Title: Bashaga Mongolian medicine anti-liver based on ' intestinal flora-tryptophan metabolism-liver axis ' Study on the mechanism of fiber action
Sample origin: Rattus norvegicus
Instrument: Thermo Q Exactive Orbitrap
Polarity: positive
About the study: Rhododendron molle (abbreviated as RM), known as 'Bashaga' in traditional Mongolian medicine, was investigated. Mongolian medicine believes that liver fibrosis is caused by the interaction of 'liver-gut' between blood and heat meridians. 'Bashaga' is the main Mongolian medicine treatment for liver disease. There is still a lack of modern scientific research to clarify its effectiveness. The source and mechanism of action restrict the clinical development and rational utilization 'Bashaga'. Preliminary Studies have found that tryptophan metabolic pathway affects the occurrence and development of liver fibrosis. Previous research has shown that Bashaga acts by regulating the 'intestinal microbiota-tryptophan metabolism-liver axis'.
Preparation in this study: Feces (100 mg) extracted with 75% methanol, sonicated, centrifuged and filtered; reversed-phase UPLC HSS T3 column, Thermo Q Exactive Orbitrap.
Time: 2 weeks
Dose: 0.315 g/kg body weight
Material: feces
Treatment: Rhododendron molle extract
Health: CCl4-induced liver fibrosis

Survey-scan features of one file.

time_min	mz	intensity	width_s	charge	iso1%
2.83	240.1342	1.2e6	12	-	-
2.83	262.1110	1.1e6	10	-	-
2.83	285.1446	1.1e6	19	-	-
2.83	182.0679	1.0e6	10	-	-
2.83	269.1134	1.0e6	12	-	-
2.83	137.1075	1.0e6	8	-	-
2.83	214.1187	9.9e5	15	-	-
2.83	230.1024	9.4e5	17	-	-
2.83	216.1594	9.4e5	8	-	-
2.83	313.1758	9.2e5	21	-	-
2.83	127.5971	8.9e5	8	-	-
2.83	253.0820	8.6e5	10	-	-
2.83	324.1918	8.4e5	10	-	-
2.83	182.1177	8.0e5	15	-	-
2.83	212.1030	7.8e5	12	-	-
2.83	216.1344	7.6e5	15	-	-
2.83	284.1606	7.4e5	12	-	-
2.83	342.1547	7.1e5	10	-	-
2.83	260.1495	7.0e5	17	-	-
2.83	271.1290	6.5e5	19	-	-
2.83	296.1605	6.1e5	31	-	-
2.83	343.1865	6.0e5	23	-	-
2.83	266.1498	5.8e5	21	-	-
2.83	300.1554	5.8e5	17	-	-
2.83	210.0762	5.7e5	19	-	-
2.83	127.0392	5.6e5	21	-	-
2.83	286.1761	5.4e5	27	-	-
2.83	160.0969	5.1e5	15	-	-
2.83	299.1244	4.6e5	25	-	-
2.83	273.1808	4.2e5	17	-	-
2.83	216.0868	4.1e5	21	-	-
2.83	111.0445	4.0e5	21	-	-
2.83	331.1501	3.9e5	10	-	-
2.83	309.1444	3.8e5	21	-	-
2.83	280.2018	3.2e5	8	-	-
2.83	244.1657	2.7e5	8	-	-
2.87	180.1020	2.5e6	15	-	-
2.87	281.1496	2.1e6	17	-	-
2.87	228.1344	1.7e6	12	-	-
2.87	148.0394	1.7e6	8	-	-
2.87	355.1864	1.5e6	10	-	-
2.87	194.0813	1.3e6	12	-	-
2.87	183.1130	1.0e6	10	-	-
2.87	183.0514	9.8e5	6	-	-
2.87	238.1074	9.7e5	15	-	-
2.87	354.2022	9.4e5	10	-	-
2.87	241.1183	9.4e5	19	-	-
2.87	169.0972	8.4e5	17	-	-
2.87	114.9645	8.3e5	72	-	-
2.87	241.1547	8.0e5	19	-	-
2.87	253.1183	7.9e5	27	-	-
2.87	239.1026	7.5e5	12	-	-
2.87	282.1451	7.2e5	15	-	-
2.87	207.1130	7.2e5	17	-	-
2.87	310.1760	6.0e5	21	-	-
2.87	266.1385	5.9e5	15	-	-
2.87	301.1398	5.7e5	19	-	-
2.87	208.0968	5.6e5	15	-	-
2.87	178.9908	5.5e5	112	-	-
2.87	211.1442	5.2e5	27	-	-
2.87	326.1708	4.6e5	25	-	-
2.87	193.0972	4.5e5	12	-	-
2.87	177.1024	4.4e5	13	-	-
2.87	278.1499	4.2e5	17	-	-
2.87	353.1706	4.1e5	19	-	-
2.87	252.1343	4.1e5	12	-	-
2.87	327.1915	4.1e5	28	-	-
2.87	399.1763	4.0e5	10	-	-
2.87	344.1815	3.9e5	32	-	-
2.87	328.1866	3.9e5	25	-	-
2.87	254.1023	3.8e5	21	-	-
2.87	244.1544	3.7e5	12	-	-
2.87	251.1026	3.7e5	12	-	-
2.87	290.1711	3.5e5	21	-	-
2.87	268.1655	3.3e5	21	-	-
2.87	316.1867	3.3e5	23	-	-
2.87	302.1709	3.2e5	19	-	-
2.87	281.1130	2.8e5	12	-	-
2.90	217.1548	2.4e6	12	-	-
2.90	254.1387	1.9e6	13	-	-
2.90	280.1657	1.8e6	10	-	-
2.90	225.1234	1.8e6	23	-	-
2.90	324.1805	1.4e6	8	-	-
2.90	256.1180	1.3e6	12	-	-
2.90	253.1546	1.2e6	17	-	-
2.90	154.0863	9.7e5	12	-	-
2.90	173.1287	7.2e5	19	-	-
2.90	184.1082	6.8e5	15	-	-
2.90	204.1238	6.7e5	19	-	-
2.90	294.1814	6.3e5	17	-	-
2.90	332.1813	5.8e5	15	-	-
2.90	249.1233	5.0e5	25	-	-
2.90	275.1965	4.5e5	13	-	-
2.90	354.1659	3.0e5	17	-	-
2.90	308.1606	2.7e5	25	-	-
2.94	234.1237	1.2e6	13	-	-
2.94	231.1456	7.7e5	19	-	-
2.94	181.1336	7.4e5	15	-	-
2.94	288.1918	7.3e5	15	-	-
2.94	311.1239	5.7e5	17	-	-
2.94	199.1807	5.5e5	10	-	-
2.94	204.1596	5.0e5	15	-	-
2.94	213.1599	4.9e5	19	-	-
2.94	346.1974	4.6e5	15	-	-
2.94	284.1241	4.2e5	19	-	-
2.97	248.1142	2.6e6	8	-	-
2.97	208.1333	1.7e6	13	-	-
2.97	200.0919	1.2e6	13	-	-
2.97	279.1339	1.1e6	13	-	-
2.97	276.1341	7.0e5	25	-	-
2.97	295.1290	6.5e5	15	-	-
2.97	272.1605	6.4e5	23	-	-
2.97	154.0500	5.7e5	8	-	-
2.97	238.1438	5.6e5	13	-	-
2.97	195.0654	4.3e5	15	-	-
2.97	282.1812	4.2e5	21	-	-
2.97	139.0755	4.0e5	25	-	-
2.97	235.1077	3.7e5	19	-	-
2.97	337.1394	3.6e5	19	-	-
2.97	380.1815	3.3e5	11	-	-
2.97	382.1974	3.2e5	15	-	-
2.97	276.8967	3.1e5	15	-	-
2.97	308.1968	3.0e5	13	-	-
2.97	277.1184	2.7e5	28	-	-
2.97	112.0761	2.4e5	13	-	-
3.01	233.1496	2.3e6	11	-	-
3.01	111.9688	2.0e6	61	-	-
3.01	265.1546	2.0e6	21	-	-
3.01	171.9931	1.5e6	45	-	-
3.01	311.1601	1.4e6	13	-	-
3.01	260.1605	1.3e6	13	-	-
3.01	315.0636	1.3e6	6	-	-
3.01	148.1121	1.3e6	11	-	-
3.01	242.1004	1.2e6	11	-	-
3.01	267.1703	1.2e6	13	-	-
3.01	348.1555	1.1e6	11	-	-
3.01	199.1442	8.9e5	15	-	-
3.01	242.1499	8.7e5	8	-	-
3.01	110.5221	8.4e5	10	-	-
3.01	219.1130	8.4e5	11	-	-
3.01	125.9644	8.3e5	97	-	-
3.01	198.1126	8.1e5	15	-	-
3.01	236.1280	7.1e5	17	-	-
3.01	252.1230	6.8e5	21	-	-
3.01	360.2132	6.7e5	13	-	-
3.01	244.1182	6.7e5	25	-	-
3.01	206.1177	5.9e5	8	-	-
3.01	362.1711	5.6e5	13	-	-
3.01	315.1662	5.6e5	27	-	-
3.01	221.0919	5.5e5	17	-	-
3.01	362.2075	5.2e5	8	-	-
3.01	270.1335	5.0e5	25	-	-
3.01	301.1759	4.9e5	23	-	-
3.01	220.1085	4.7e5	11	-	-
3.01	274.2013	4.7e5	8	-	-
3.01	228.1231	4.6e5	32	-	-
3.01	323.1600	4.5e5	19	-	-
3.01	355.1502	4.3e5	11	-	-
3.01	268.1179	4.2e5	23	-	-
3.01	293.1495	4.1e5	19	-	-
3.01	100.5105	4.1e5	30	-	-
3.01	337.1753	3.9e5	15	-	-
3.01	280.1545	3.9e5	17	-	-
3.01	305.1498	3.7e5	28	-	-
3.01	338.1708	3.6e5	15	-	-
3.01	318.1449	3.5e5	11	-	-
3.01	254.1498	3.5e5	27	-	-
3.01	296.1969	3.4e5	11	-	-
3.01	324.1553	3.2e5	13	-	-
3.01	248.1394	3.1e5	11	-	-
3.01	315.1914	3.0e5	13	-	-
3.01	352.1865	3.0e5	15	-	-
3.01	129.9792	2.5e5	19	-	-
3.01	183.0806	2.4e5	40	-	-
3.01	350.2072	2.3e5	11	-	-
3.04	202.1075	2.2e6	11	-	-
3.04	203.1392	1.7e6	11	-	-
3.04	184.0970	1.5e6	11	-	-
3.04	189.1235	1.5e6	11	-	-
3.04	140.0707	1.2e6	11	-	-
3.04	173.1651	8.7e5	8	-	-
3.04	314.2073	8.6e5	11	-	-
3.04	339.1916	7.5e5	15	-	-
3.04	218.0926	7.3e5	15	-	-
3.04	277.1755	6.2e5	9	-	-
3.04	339.1551	4.0e5	29	-	-
3.08	250.2013	1.2e6	11	-	-
3.08	218.1388	9.7e5	11	-	-
3.08	116.0710	9.6e5	32	-	-
3.08	257.1859	7.0e5	6	-	-
3.08	304.1866	6.4e5	9	-	-
3.08	235.1441	6.3e5	17	-	-
3.08	541.3385	6.3e5	6	-	-
3.08	216.1232	5.4e5	15	-	-
3.08	246.0797	5.0e5	9	-	-
3.08	112.9672	4.9e5	63	-	-
3.08	187.1444	4.4e5	11	-	-
3.08	183.0766	4.3e5	13	-	-
3.08	155.0704	3.9e5	11	-	-
3.08	284.1494	3.6e5	27	-	-
3.08	291.1338	3.4e5	15	-	-
3.08	357.2132	3.1e5	9	-	-
3.08	250.1439	3.0e5	13	-	-
3.08	172.1333	2.8e5	9	-	-
3.08	166.9832	2.4e5	34	-	-
3.11	237.1598	2.5e6	15	-	-
3.11	206.0450	1.4e6	11	-	-
3.11	303.0063	1.3e6	6	-	-
3.11	281.1859	9.0e5	9	-	-
3.11	183.1018	8.7e5	13	-	-
3.11	207.0766	8.1e5	6	-	-
3.11	346.1150	7.3e5	6	-	-
3.11	324.2169	6.9e5	9	-	-
3.11	236.0554	6.7e5	9	-	-
3.11	381.2272	5.4e5	21	-	-
3.11	264.1596	5.4e5	15	-	-
3.11	130.0654	4.7e5	13	-	-
3.11	222.1490	4.3e5	13	-	-
3.11	391.1863	4.2e5	15	-	-
3.11	191.1180	3.5e5	17	-	-
3.11	252.1596	3.3e5	11	-	-
3.11	154.9838	2.1e5	24	-	-
3.11	394.1972	1.8e5	17	-	-
3.15	297.1809	1.5e6	11	-	-
3.15	159.0918	7.0e5	9	-	-
3.15	132.0810	5.9e5	9	-	-
3.15	170.0602	5.4e5	9	-	-
3.15	345.1808	5.0e5	9	-	-
3.15	285.1810	3.1e5	13	-	-
3.15	197.0923	3.0e5	15	-	-
3.15	303.1342	2.3e5	19	-	-
3.19	385.1759	2.2e6	6	-	-
3.19	234.1239	1.9e6	17	-	-
3.19	309.1809	1.9e6	15	-	-
3.19	248.1493	1.6e6	6	-	-
3.19	319.1653	1.6e6	11	-	-
3.19	190.1340	1.4e6	6	-	-
3.19	134.0966	9.5e5	13	-	-
3.19	249.1598	8.8e5	19	-	-
3.19	115.9644	7.6e5	28	-	-
3.19	335.1600	7.5e5	9	-	-
3.19	328.2231	7.0e5	15	-	-
3.19	457.1966	7.0e5	21	-	-
3.19	383.1813	6.4e5	11	-	-
3.19	321.1808	4.6e5	21	-	-
3.19	311.1962	4.4e5	19	-	-
3.19	287.1391	3.1e5	13	-	-
3.19	227.1755	2.7e5	13	-	-
3.19	174.9535	2.6e5	17	-	-
3.19	288.1806	2.5e5	13	-	-
3.22	259.1444	2.1e5	11	-	-
3.26	161.1075	1.2e6	6	-	-
3.26	332.2178	4.4e5	13	-	-
3.26	321.1447	3.5e5	28	-	-
3.26	188.1646	3.4e5	13	-	-
3.26	245.1285	2.9e5	13	-	-
3.29	165.9831	1.7e6	62	-	-
3.29	286.1439	1.3e6	9	-	-
3.29	247.1077	7.7e5	11	-	-
3.29	263.1389	7.6e5	17	-	-
3.29	285.1234	5.4e5	9	-	-
3.29	529.2300	5.2e5	11	-	-
3.29	349.1759	5.0e5	11	-	-
3.29	166.9908	4.9e5	55	-	-
3.29	498.2812	4.2e5	11	-	-
3.29	333.1808	3.6e5	13	-	-
3.29	158.9862	3.5e5	53	-	-
3.29	342.2388	3.3e5	13	-	-
3.29	417.2020	2.9e5	11	-	-
3.29	111.5221	2.5e5	19	-	-
3.29	334.1760	2.2e5	11	-	-
3.29	333.1443	2.2e5	17	-	-
3.33	307.9852	1.4e6	15	-	-
3.33	302.1963	1.3e6	9	-	-
3.33	349.0117	9.0e5	6	-	-
3.33	239.1391	8.8e5	11	-	-
3.33	330.2385	8.7e5	9	-	-
3.33	161.0473	7.5e5	9	-	-
3.33	315.1682	7.4e5	17	-	-
3.33	134.0603	7.0e5	13	-	-
3.33	308.2431	6.8e5	13	-	-
3.33	247.1442	6.2e5	11	-	-
3.33	251.1753	4.6e5	15	-	-
3.33	346.2335	4.6e5	9	-	-
3.33	273.0619	4.1e5	9	-	-
3.33	156.1021	3.7e5	13	-	-
3.33	359.2289	3.6e5	15	-	-
3.33	154.9969	2.7e5	30	-	-
3.33	308.1859	2.3e5	15	-	-
3.36	112.0183	2.5e6	17	-	-
3.36	152.9950	2.1e6	57	-	-
3.36	461.2282	1.8e6	13	-	-
3.36	303.0062	1.2e6	9	-	-
3.36	181.5255	1.2e6	9	-	-
3.36	199.9755	1.1e6	17	-	-
3.36	114.0917	1.1e6	11	-	-
3.36	180.9898	9.6e5	21	-	-
3.36	195.9936	9.5e5	17	-	-
3.36	344.0328	8.7e5	9	-	-
3.36	158.5228	7.7e5	9	-	-
3.36	138.9954	7.6e5	76	-	-
3.36	109.5220	7.4e5	13	-	-
3.36	172.9565	6.9e5	40	-	-
3.36	302.2074	6.3e5	28	-	-
3.36	194.1177	6.1e5	9	-	-
3.36	322.2012	5.8e5	9	-	-
3.36	234.1335	4.9e5	15	-	-
3.36	262.1187	4.7e5	19	-	-
3.36	199.9880	4.2e5	19	-	-
3.36	167.9987	4.0e5	47	-	-
3.36	355.2225	3.8e5	13	-	-
3.36	241.1072	3.7e5	26	-	-
3.36	313.1626	3.5e5	13	-	-
3.36	323.1964	3.5e5	17	-	-
3.36	342.2022	3.4e5	13	-	-
3.36	289.1182	3.2e5	15	-	-
3.36	138.4801	3.1e5	30	-	-
3.36	102.0918	2.5e5	36	-	-
3.40	279.1703	2.3e6	11	-	-
3.40	138.0550	1.4e6	9	-	-
3.40	130.1639	1.4e6	6	-	-
3.40	520.2804	1.2e6	9	-	-
3.40	207.1380	1.0e6	11	-	-
3.40	225.1485	9.8e5	11	-	-
3.40	158.0966	9.4e5	9	-	-
3.40	459.2125	8.3e5	11	-	-
3.40	245.0955	7.8e5	6	-	-
3.40	375.1916	7.6e5	11	-	-
3.40	354.1451	6.5e5	9	-	-
3.40	248.1646	6.1e5	15	-	-
3.40	363.2166	5.6e5	49	-	-
3.40	316.2231	5.0e5	15	-	-
3.40	189.1275	4.4e5	47	-	-
3.40	236.1645	4.3e5	13	-	-
3.40	243.1585	3.3e5	13	-	-
3.40	201.1122	2.8e5	13	-	-
3.40	333.2424	2.8e5	17	-	-
3.40	316.2120	2.6e5	13	-	-
3.40	180.0656	1.8e5	23	-	-
3.44	333.1332	1.7e6	9	-	-
3.44	155.9937	1.3e6	59	-	-
3.44	232.1908	8.5e5	9	-	-
3.44	344.2541	8.2e5	9	-	-
3.44	382.1313	8.1e5	6	-	-
3.44	270.1778	6.9e5	9	-	-
3.44	366.2850	6.4e5	9	-	-
3.44	297.1122	6.2e5	11	-	-
3.44	189.0910	4.4e5	49	-	-
3.44	533.2607	4.2e5	9	-	-
3.44	147.0805	4.1e5	56	-	-
3.44	172.1697	3.8e5	9	-	-
3.44	268.1656	3.7e5	15	-	-
3.44	336.1914	3.6e5	13	-	-
3.44	289.1546	3.6e5	17	-	-
3.44	178.0500	3.5e5	13	-	-
3.44	109.0652	2.6e5	28	-	-
3.44	155.9873	2.5e5	28	-	-
3.47	411.2851	1.6e6	17	1	32
3.47	243.1227	1.4e6	11	-	-
3.47	217.1589	1.1e6	8	-	-
3.47	384.1465	1.0e6	8	-	-
3.47	229.1435	8.2e5	13	-	-
3.47	283.1155	7.6e5	9	-	-
3.47	174.0551	7.4e5	23	-	-
3.47	222.0760	6.1e5	11	-	-
3.47	269.1377	5.4e5	40	-	-
3.47	239.0911	3.0e5	17	-	-
3.47	189.1639	3.0e5	8	-	-
3.51	437.1706	1.8e6	8	-	-
3.51	177.1275	1.4e6	11	-	-
3.51	267.1206	1.4e6	13	-	-
3.51	181.1224	1.2e6	11	-	-
3.51	462.2885	1.2e6	8	-	-
3.51	131.0857	8.2e5	36	-	-
3.51	150.0585	7.7e5	8	-	-
3.51	475.3386	7.3e5	8	-	-
3.51	637.2869	6.8e5	8	-	-
3.51	577.3342	4.7e5	8	-	-
3.51	382.2157	4.7e5	8	-	-
3.51	107.0860	3.5e5	40	-	-
3.51	378.2387	3.3e5	8	-	-
3.51	255.2108	2.8e5	11	-	-
3.51	482.2862	2.7e5	19	-	-
3.54	701.4935	2.5e6	6	1	39
3.54	792.5955	2.3e6	6	-	-
3.54	118.0655	2.1e6	13	-	-
3.54	133.1014	1.7e6	21	-	-
3.54	196.0169	1.6e6	43	-	-
3.54	251.1642	1.4e6	49	-	-
3.54	484.3019	1.1e6	11	1	29
3.54	144.1748	1.1e6	8	-	-
3.54	149.1326	7.8e5	11	-	-
3.54	466.2916	7.5e5	11	-	-
3.54	417.1566	7.3e5	13	-	-
3.54	566.4275	6.9e5	8	-	-
3.54	250.1802	6.7e5	11	-	-
3.54	155.9907	6.4e5	59	-	-
3.54	167.1068	6.3e5	40	-	-
3.54	330.2639	5.2e5	23	-	-
3.54	479.3849	4.4e5	8	-	-
